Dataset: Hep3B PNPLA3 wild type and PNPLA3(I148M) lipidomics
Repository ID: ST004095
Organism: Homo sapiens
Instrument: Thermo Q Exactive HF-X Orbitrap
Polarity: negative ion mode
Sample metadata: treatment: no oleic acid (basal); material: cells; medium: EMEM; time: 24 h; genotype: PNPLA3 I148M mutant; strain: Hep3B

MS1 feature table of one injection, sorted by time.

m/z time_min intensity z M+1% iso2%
212.8813 0.71 3.6e4 - - -
210.8836 0.72 5.2e4 - - -
222.9778 0.82 1.1e5 - - -
238.9313 0.85 6.3e4 - - -
452.9225 0.87 2.1e5 - - -
520.9098 0.87 1.9e5 - - -
231.9917 0.87 1.1e5 - - -
217.9760 0.87 1.0e5 - - -
298.9428 0.87 8.0e4 - - -
306.9190 0.87 7.0e4 - - -
264.9342 0.87 6.2e4 - - -
332.9214 0.87 5.8e4 - - -
374.9064 0.87 5.6e4 - - -
442.8933 0.87 5.0e4 - - -
578.8685 0.87 4.4e4 - - -
646.8561 0.87 4.4e4 - - -
214.0480 0.87 4.2e4 - - -
510.8812 0.87 4.0e4 - - -
588.8973 0.88 1.6e5 - - -
202.9283 0.88 7.1e4 - - -
249.0223 0.88 5.4e4 - - -
792.8598 0.88 5.2e4 - - -
302.1009 0.88 4.5e4 - - -
248.9019 0.90 1.2e5 - - -
656.8850 0.90 1.0e5 - - -
289.1080 0.90 9.4e4 1 14 -
226.9655 0.90 7.6e4 - - -
222.8777 0.90 6.6e4 - - -
259.0973 0.91 2.7e5 1 17 -
242.9431 0.91 1.6e5 - - -
365.1392 0.91 1.3e5 1 27 -
724.8725 0.91 8.5e4 - - -
395.1496 0.91 7.0e4 - - -
221.8782 0.91 4.4e4 - - -
457.1653 0.93 1.7e5 1 28 13
563.2073 0.93 9.9e4 - - -
310.9307 0.93 8.0e4 - - -
341.0947 0.93 7.5e4 - - -
263.0382 0.93 7.4e4 - - -
319.0973 0.93 7.3e4 - - -
262.0746 0.93 5.9e4 - - -
239.0921 0.93 5.6e4 - - -
364.1553 0.93 5.0e4 - - -
219.8781 0.93 4.7e4 - - -
470.1965 0.93 3.7e4 - - -
427.1546 0.93 3.4e4 - - -
335.1287 0.94 3.0e5 1 22 -
447.1342 0.94 2.8e5 1 28 -
211.0759 0.94 2.4e5 1 12 -
229.0865 0.94 1.9e5 1 16 -
429.0797 0.94 1.8e5 1 28 -
441.1707 0.94 1.5e5 1 35 -
257.0817 0.94 1.4e5 1 27 -
545.1964 0.94 8.2e4 - - -
547.2118 0.94 7.2e4 1 35 -
287.0923 0.94 5.7e4 - - -
251.0954 0.94 5.4e4 - - -
238.0718 0.94 5.4e4 - - -
321.1130 0.94 5.3e4 - - -
317.1178 0.94 4.9e4 - - -
843.2784 0.94 4.8e4 - - -
271.0976 0.94 4.6e4 - - -
304.1095 0.94 4.2e4 - - -
241.1440 0.94 4.2e4 - - -
501.1920 0.94 4.1e4 - - -
653.2540 0.94 4.1e4 - - -
381.1343 0.94 4.0e4 - - -
650.8676 0.94 3.9e4 - - -
331.2235 0.94 3.9e4 - - -
507.1866 0.94 3.9e4 - - -
440.1863 0.94 3.8e4 - - -
1047.4101 0.94 3.6e4 - - -
651.2386 0.94 3.6e4 - - -
631.1947 0.96 2.5e5 1 46 -
439.1548 0.96 1.7e5 1 38 -
835.3277 0.96 1.6e5 1 54 25
435.1720 0.96 1.3e5 - - -
211.0970 0.96 1.1e5 - - -
214.4136 0.96 8.8e4 - - -
941.3699 0.96 8.3e4 1 56 -
922.4805 0.96 8.2e4 1 43 -
363.1237 0.96 8.1e4 - - -
737.2370 0.96 7.3e4 1 51 -
471.1811 0.96 7.1e4 1 42 75
329.2331 0.96 6.7e4 - - -
220.8769 0.96 5.8e4 - - -
341.0639 0.96 5.6e4 - - -
469.1657 0.96 5.5e4 - - -
216.8791 0.96 5.3e4 - - -
241.0867 0.96 4.6e4 - - -
215.1284 0.96 4.4e4 - - -
1048.4144 0.96 4.2e4 - - -
643.0956 0.96 4.1e4 - - -
347.1497 0.96 4.0e4 - - -
577.2225 0.96 3.6e4 - - -
317.1393 0.96 3.6e4 - - -
241.0504 0.96 3.5e4 - - -
224.8798 0.96 3.5e4 - - -
242.1757 0.98 2.5e5 1 20 -
334.1446 0.98 7.0e4 1 26 -
449.1214 0.98 5.4e4 - - -
474.1556 0.98 3.8e4 - - -
228.1601 0.98 3.7e4 - - -
266.9887 0.99 1.1e5 - - -
255.0661 0.99 9.3e4 - - -
268.9855 0.99 4.8e4 - - -
582.8800 0.99 4.7e4 - - -
227.1285 0.99 4.6e4 - - -
514.8927 0.99 4.6e4 - - -
679.1357 0.99 4.1e4 - - -
295.1548 1.01 1.4e5 1 16 -
399.0694 1.01 5.9e4 - - -
445.1863 1.01 4.9e4 - - -
743.1482 1.01 3.5e4 - - -
213.0552 1.02 9.4e4 - - -
313.0690 1.02 5.4e4 - - -
221.0815 1.02 3.7e4 - - -
491.1920 1.04 1.5e5 1 28 -
447.1059 1.04 5.9e4 - - -
425.1400 1.04 4.2e4 - - -
258.0769 1.05 5.1e4 - - -
271.0158 1.07 1.2e5 - - -
423.1633 1.07 1.2e5 1 23 -
433.0901 1.07 7.4e4 - - -
505.0484 1.07 3.5e4 - - -
433.1405 1.08 6.2e4 1 30 -
401.1791 1.08 4.8e4 - - -
210.8835 1.12 1.9e5 - - -
212.8813 1.12 1.3e5 - - -
236.1050 1.12 7.7e4 - - -
365.1065 1.12 7.2e4 - - -
224.8030 1.12 4.9e4 - - -
376.0673 1.12 4.4e4 - - -
214.8787 1.12 3.4e4 - - -
221.1543 1.13 4.7e4 - - -
232.9862 1.15 8.4e4 - - -
333.1349 1.15 5.5e4 - - -
235.1699 1.15 4.3e4 - - -
239.0669 1.15 3.9e4 - - -
499.1716 1.15 3.8e4 - - -
297.1527 1.16 2.3e5 1 17 -
269.0818 1.16 6.2e4 - - -
391.1185 1.16 5.7e4 1 31 -
407.1686 1.16 3.8e4 - - -
239.1285 1.18 2.0e5 1 20 -
459.2023 1.18 3.8e4 - - -
236.1414 1.18 3.4e4 - - -
356.0751 1.19 9.0e4 1 20 -
387.2863 1.24 1.5e5 1 22 -
308.0749 1.25 7.8e4 1 23 -
293.1394 1.32 7.7e4 1 18 -
333.1350 1.32 4.1e4 - - -
353.2003 1.33 2.7e5 1 18 -
388.1553 1.33 8.0e4 1 30 -
297.1528 1.37 1.3e5 1 20 8
397.2262 1.39 1.1e5 1 21 -
280.1553 1.40 6.3e4 1 16 -
502.1485 1.40 3.8e4 - - -
441.2524 1.42 5.8e4 1 24 -
294.1827 1.47 7.0e4 1 12 -
325.1841 1.48 3.1e5 1 20 7
375.1236 1.50 4.0e4 1 30 -
619.2886 1.56 7.3e4 1 28 -
498.2625 1.56 4.9e4 1 28 -
315.2537 1.61 4.7e4 1 30 -
415.3176 1.63 6.1e4 1 22 -
221.1543 1.64 3.9e4 - - -
346.1447 1.64 3.5e4 1 30 -
526.2573 1.67 4.2e4 1 35 -
340.2031 1.67 3.6e4 - - -
397.2263 1.71 1.8e5 1 19 -
512.2991 1.74 1.5e5 1 29 6
339.1997 1.75 1.5e5 - - -
441.2524 1.75 9.3e4 1 30 -
391.2852 1.75 6.5e4 1 32 -
424.2468 1.77 5.6e4 1 26 -
485.2788 1.77 4.7e4 1 30 -
612.3303 1.80 4.0e4 1 43 -
524.2781 1.81 1.1e5 1 30 -
250.1446 1.86 7.0e4 1 19 -
538.3148 1.88 2.3e5 1 29 5
588.3305 1.89 9.2e4 1 31 8
450.2624 1.89 7.2e4 1 26 -
500.2782 1.91 3.1e5 1 29 5
564.3304 1.92 6.2e4 1 38 -
552.2731 1.94 1.1e5 1 29 7
471.2667 1.94 9.6e4 1 32 -
476.2780 1.96 3.9e4 1 29 -
391.1590 2.00 3.4e4 1 19 -
528.2730 2.05 1.8e5 1 28 6
483.2727 2.07 1.3e5 1 27 5
526.3147 2.10 1.2e5 1 29 -
264.1605 2.13 1.4e5 1 18 -
438.2625 2.13 4.4e4 1 20 -
378.1533 2.13 3.6e4 - - -
337.2054 2.14 2.2e5 1 16 -
451.1255 2.24 8.9e4 1 28 9
552.3306 2.24 5.6e4 1 22 -
383.1383 2.24 4.2e4 1 18 -
464.2780 2.29 4.2e4 1 25 -
381.2315 2.35 1.2e5 1 24 -
381.1954 2.44 5.9e4 1 27 -
417.1721 2.44 3.6e4 - - -
425.2577 2.47 8.6e4 1 25 -
212.9986 2.52 3.8e4 - - -
608.3567 2.53 3.7e4 - - -
275.0761 2.55 7.8e4 - - -
469.2837 2.55 6.0e4 - - -
670.2882 2.55 4.7e4 - - -
214.4062 2.56 9.2e4 - - -
676.3053 2.56 6.7e4 - - -
540.0978 2.56 5.7e4 - - -
1035.6620 2.56 4.9e4 - - -
301.0998 2.56 4.2e4 - - -
744.2929 2.56 3.8e4 - - -
608.3177 2.58 2.2e5 1 35 -
540.5628 2.58 5.0e4 - - -
255.2328 2.59 1.0e5 - - -
384.9349 2.59 9.3e4 - - -
359.0707 2.59 4.8e4 - - -
212.9644 2.59 4.6e4 - - -
256.9548 2.59 3.8e4 - - -
520.2652 2.61 2.0e5 1 22 -
348.9538 2.61 5.5e4 - - -
401.0822 2.61 5.1e4 - - -
582.2356 2.61 3.9e4 - - -
302.8310 2.61 3.6e4 - - -
368.9611 2.61 3.5e4 - - -
321.2102 2.63 2.9e5 - - -
299.9188 2.63 1.9e5 - - -
515.2622 2.63 1.2e5 - - -
207.0882 2.63 5.1e4 - - -
453.2998 2.63 4.2e4 - - -
315.2536 2.64 3.4e4 - - -
447.2749 2.66 4.8e4 - - -
599.2176 2.67 3.6e4 - - -
264.9342 2.67 3.4e4 - - -
441.2466 2.69 5.7e4 - - -
703.3482 2.69 4.8e4 - - -
573.1376 2.70 5.0e4 - - -
777.3510 2.70 4.8e4 - - -
641.3771 2.72 2.5e5 1 37 -
214.4090 2.72 9.3e4 - - -
512.3625 2.72 7.1e4 - - -
709.3647 2.72 7.0e4 - - -
634.3338 2.72 5.5e4 - - -
506.3244 2.73 1.8e5 1 25 -
387.1029 2.73 4.0e4 - - -
210.9686 2.75 7.8e4 - - -
638.3671 2.75 6.6e4 - - -
839.3219 2.75 5.6e4 - - -
288.2926 2.75 5.6e4 - - -
555.1547 2.75 5.0e4 - - -
291.0332 2.75 4.9e4 - - -
280.9828 2.75 4.0e4 - - -
407.1685 2.75 3.6e4 - - -
550.3149 2.75 3.5e4 - - -
271.0158 2.76 1.7e5 - - -
553.3248 2.76 1.2e5 1 33 -
344.9787 2.76 5.3e4 - - -
546.2810 2.76 5.2e4 - - -
232.9862 2.78 1.6e5 - - -
283.1911 2.78 3.9e4 - - -
621.3117 2.78 3.9e4 - - -
491.2622 2.82 1.5e5 1 31 -
506.2890 2.84 3.6e4 - - -
681.2958 2.91 3.4e4 - - -
339.2325 2.95 4.3e4 - - -
524.3355 3.03 9.9e4 1 33 -
436.2831 3.10 1.3e5 1 23 -
599.3202 3.11 2.3e5 1 28 6
511.3039 3.13 8.3e4 1 31 -
666.3989 3.13 3.9e4 - - -
526.3514 3.18 7.5e4 1 24 -
494.3251 3.18 4.2e4 - - -
271.2279 3.22 1.1e5 1 19 -
365.2366 3.22 4.5e4 - - -
524.2993 3.22 4.0e4 - - -
462.2990 3.25 4.9e4 1 28 -
664.4193 3.30 3.7e4 1 38 -
580.3620 3.35 4.2e4 1 40 -
492.3098 3.38 4.6e4 1 34 -
511.3038 3.41 4.0e4 1 30 -
599.2179 3.44 3.5e4 1 44 16
327.2329 3.48 2.4e5 1 25 -
555.1548 3.59 5.2e4 1 37 16
303.2328 3.78 7.5e4 1 28 -
694.4300 3.81 1.9e5 - - -
443.2623 3.81 6.0e4 1 23 -
695.4336 3.87 7.2e4 1 29 -
555.1546 3.95 7.1e4 - - -
1091.7258 3.96 4.0e4 - - -
340.2031 3.96 4.0e4 - - -
704.3371 3.98 9.4e4 - - -
568.6140 3.98 4.2e4 - - -
359.0707 3.98 3.9e4 - - -
636.3493 3.99 2.4e5 1 31 -
214.4069 3.99 8.5e4 - - -
594.3412 3.99 6.5e4 - - -
720.4457 3.99 6.0e4 - - -
401.0824 3.99 5.6e4 - - -
470.2812 3.99 4.3e4 - - -
227.0920 3.99 4.1e4 - - -
564.4326 3.99 3.5e4 - - -
302.8330 3.99 3.4e4 - - -
299.9189 4.01 1.3e5 - - -
214.4033 4.01 9.8e4 - - -
264.9342 4.01 6.1e4 - - -
698.3195 4.01 5.7e4 - - -
772.3237 4.01 4.1e4 - - -
387.1026 4.01 3.9e4 - - -
271.0158 4.02 2.0e5 - - -
752.2585 4.02 4.5e4 - - -
368.9612 4.02 4.0e4 - - -
548.2969 4.04 3.1e5 1 30 -
232.9862 4.04 2.6e5 - - -
469.2778 4.04 1.9e5 - - -
384.9350 4.04 1.8e5 - - -
401.2904 4.04 7.6e4 - - -
1003.6728 4.04 6.7e4 - - -
678.2541 4.04 4.8e4 - - -
344.9787 4.04 4.5e4 - - -
532.3232 4.04 4.2e4 - - -
483.3922 4.04 4.1e4 - - -
256.9548 4.04 4.1e4 - - -
283.2641 4.06 1.2e5 - - -
616.2842 4.06 9.2e4 1 29 -
610.2672 4.06 7.5e4 - - -
961.6266 4.06 6.8e4 - - -
348.9539 4.06 6.4e4 - - -
684.2712 4.06 6.0e4 - - -
477.2554 4.06 4.1e4 - - -
746.2421 4.06 4.1e4 - - -
302.8282 4.06 3.9e4 - - -
280.9828 4.06 3.8e4 - - -
594.3774 4.07 2.4e5 1 38 -
578.3462 4.30 4.7e4 1 28 -
552.3671 4.72 6.3e4 1 24 -
464.3142 4.79 2.6e5 1 24 -
554.3827 4.90 4.7e4 1 34 -
583.3810 4.90 3.5e4 - - -
299.2590 4.93 6.2e4 1 20 -
582.3775 4.95 1.1e5 - - -
466.3302 4.95 4.2e4 1 28 -
494.3251 4.99 1.1e5 1 25 -
635.4166 5.15 7.2e4 1 31 -
743.6352 5.25 6.7e4 - - -
255.2326 5.27 2.2e5 1 15 -
355.1580 5.27 1.2e5 1 22 -
473.2822 5.27 7.4e4 1 34 -
400.1556 5.27 6.6e4 - - -
618.8509 5.27 4.1e4 - - -
301.2382 5.27 3.9e4 - - -
239.0921 5.27 3.5e4 - - -
212.9787 5.29 3.1e5 1 5 -
763.6035 5.29 3.0e5 1 33 13
860.5901 5.29 2.4e5 - - -
271.0158 5.29 1.9e5 - - -
316.9475 5.29 1.1e5 - - -
368.9613 5.29 8.4e4 - - -
264.9342 5.29 7.1e4 - - -
207.0882 5.29 6.5e4 - - -
452.9226 5.29 6.0e4 - - -
481.3321 5.29 5.4e4 1 31 -
371.1528 5.29 4.5e4 - - -
727.6482 5.29 3.8e4 - - -
333.0951 5.29 3.8e4 - - -
407.1685 5.29 3.7e4 - - -
520.9097 5.30 7.4e4 - - -
582.8803 5.30 5.5e4 - - -
304.9138 5.30 5.2e4 - - -
262.0747 5.30 4.8e4 - - -
716.6156 5.30 3.4e4 - - -
362.9413 5.32 3.4e4 - - -
804.5761 5.33 6.1e4 1 48 -
830.5931 5.35 4.2e4 - - -
576.8630 5.35 3.4e4 - - -
508.8755 5.38 4.1e4 - - -
426.1713 5.41 5.8e4 - - -
300.9749 5.41 5.7e4 - - -
294.9506 5.42 5.6e4 - - -
214.4024 5.42 5.4e4 - - -
738.5824 5.42 4.3e4 - - -
397.1684 5.42 4.3e4 - - -
735.5816 5.44 2.1e5 - - -
742.6317 5.44 1.4e5 - - -
348.9539 5.44 5.7e4 - - -
440.8884 5.44 4.2e4 - - -
281.2484 5.46 2.9e5 1 22 -
232.9862 5.46 2.3e5 - - -
381.1736 5.46 1.1e5 - - -
839.6187 5.46 9.3e4 1 67 -
811.5819 5.47 1.4e5 1 63 -
861.5925 5.47 8.9e4 1 31 -
758.5877 5.47 6.1e4 1 44 -
327.2538 5.47 3.9e4 - - -
637.4317 5.47 3.6e4 - - -
357.2799 5.56 6.9e4 - - -
533.2919 5.92 4.7e4 1 30 -
596.3934 6.05 1.5e5 1 41 10
